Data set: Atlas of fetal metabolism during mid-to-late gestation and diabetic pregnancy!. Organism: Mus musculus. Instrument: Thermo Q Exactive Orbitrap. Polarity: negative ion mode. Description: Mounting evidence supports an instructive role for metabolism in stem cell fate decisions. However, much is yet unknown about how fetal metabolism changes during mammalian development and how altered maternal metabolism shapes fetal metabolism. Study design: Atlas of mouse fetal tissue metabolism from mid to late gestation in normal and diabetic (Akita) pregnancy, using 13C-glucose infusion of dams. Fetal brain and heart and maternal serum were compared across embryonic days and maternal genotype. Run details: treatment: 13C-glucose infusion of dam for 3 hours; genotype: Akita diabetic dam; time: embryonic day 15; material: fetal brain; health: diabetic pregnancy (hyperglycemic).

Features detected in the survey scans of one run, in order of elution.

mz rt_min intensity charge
134.9717 11.97 3.7e4 -
116.9407 11.97 2.6e4 -
270.8879 11.97 2.1e4 -
116.9226 11.97 1.9e4 -
345.1270 11.97 1.9e4 -
194.9340 11.97 1.9e4 -
194.9122 11.97 1.8e4 -
122.9662 12.03 1.9e5 -
273.8826 12.03 9.4e4 -
250.9471 12.03 6.6e4 -
204.9121 12.03 6.0e4 -
166.9561 12.03 5.6e4 -
138.9401 12.03 3.9e4 -
194.9390 12.03 3.7e4 -
314.8855 12.03 3.1e4 -
176.9411 12.03 2.9e4 -
194.8759 12.03 2.2e4 -
99.9242 12.03 2.2e4 -
194.8331 12.03 1.9e4 -
358.8791 12.03 1.9e4 -
292.8908 12.03 1.9e4 -
312.9016 12.03 1.6e4 -
188.9382 12.08 1.4e5 -
156.9418 12.08 9.9e4 -
228.9311 12.08 7.7e4 -
140.9768 12.08 7.0e4 -
140.9642 12.08 6.3e4 1
290.0287 12.08 2.8e4 -
294.9033 12.08 2.5e4 -
116.8943 12.08 2.1e4 -
280.9027 12.08 1.6e4 -
332.8960 12.08 1.5e4 -
392.8625 12.08 1.4e4 -
354.8779 12.08 1.3e4 -
235.9527 12.14 1.0e5 -
198.9532 12.14 6.5e4 -
250.0360 12.14 6.5e4 -
328.9242 12.14 6.2e4 -
298.9128 12.14 5.8e4 1
258.9204 12.14 5.4e4 -
220.9354 12.14 3.9e4 -
254.9185 12.14 3.6e4 -
313.9303 12.14 2.9e4 -
138.9091 12.14 2.4e4 -
320.8948 12.14 2.2e4 -
200.9410 12.14 1.5e4 -
275.9346 12.14 1.4e4 -
297.9165 12.14 1.4e4 -
260.9283 12.14 1.4e4 -
414.8442 12.14 1.3e4 -
154.9460 12.20 1.4e5 -
232.9238 12.20 1.1e5 -
276.9312 12.20 5.2e4 -
116.9315 12.20 1.7e4 -
155.9457 12.20 1.5e4 -
257.9240 12.20 1.3e4 -
291.0545 12.26 4.9e4 -
287.0384 12.26 3.8e4 -
184.8949 12.26 3.5e4 -
285.0374 12.26 3.4e4 -
241.0853 12.26 3.3e4 -
343.0625 12.26 2.5e4 -
95.0039 12.26 2.2e4 -
174.9609 12.26 1.9e4 -
278.9200 12.26 1.6e4 -
185.0895 12.32 1.6e5 -
170.9957 12.32 1.3e5 -
265.0566 12.32 1.2e5 -
313.1849 12.32 1.2e5 -
229.0796 12.32 8.0e4 -
219.0655 12.32 6.1e4 -
203.0875 12.32 5.6e4 -
115.9192 12.32 5.6e4 -
406.9014 12.32 5.3e4 -
251.0618 12.32 4.1e4 -
269.0727 12.32 3.0e4 -
457.0188 12.32 2.3e4 -
243.0805 12.32 2.0e4 -
345.0593 12.32 2.0e4 -
293.1753 12.32 1.8e4 -
462.0032 12.37 7.6e4 -
510.1326 12.37 5.3e4 -
184.8931 12.37 4.9e4 -
184.9514 12.37 4.0e4 -
532.1132 12.37 3.7e4 -
182.9980 12.37 3.3e4 -
223.0871 12.37 3.3e4 -
526.0944 12.37 3.0e4 -
483.9846 12.37 2.8e4 -
238.1077 12.37 2.6e4 -
209.0082 12.37 2.6e4 -
510.1159 12.37 2.4e4 -
441.0233 12.37 1.8e4 -
351.1821 12.37 1.5e4 -
320.2169 12.43 2.4e5 -
94.9916 12.43 1.3e5 -
358.0176 12.43 1.2e5 1
194.0287 12.43 1.2e5 -
488.1356 12.43 5.0e4 -
504.1136 12.43 4.4e4 -
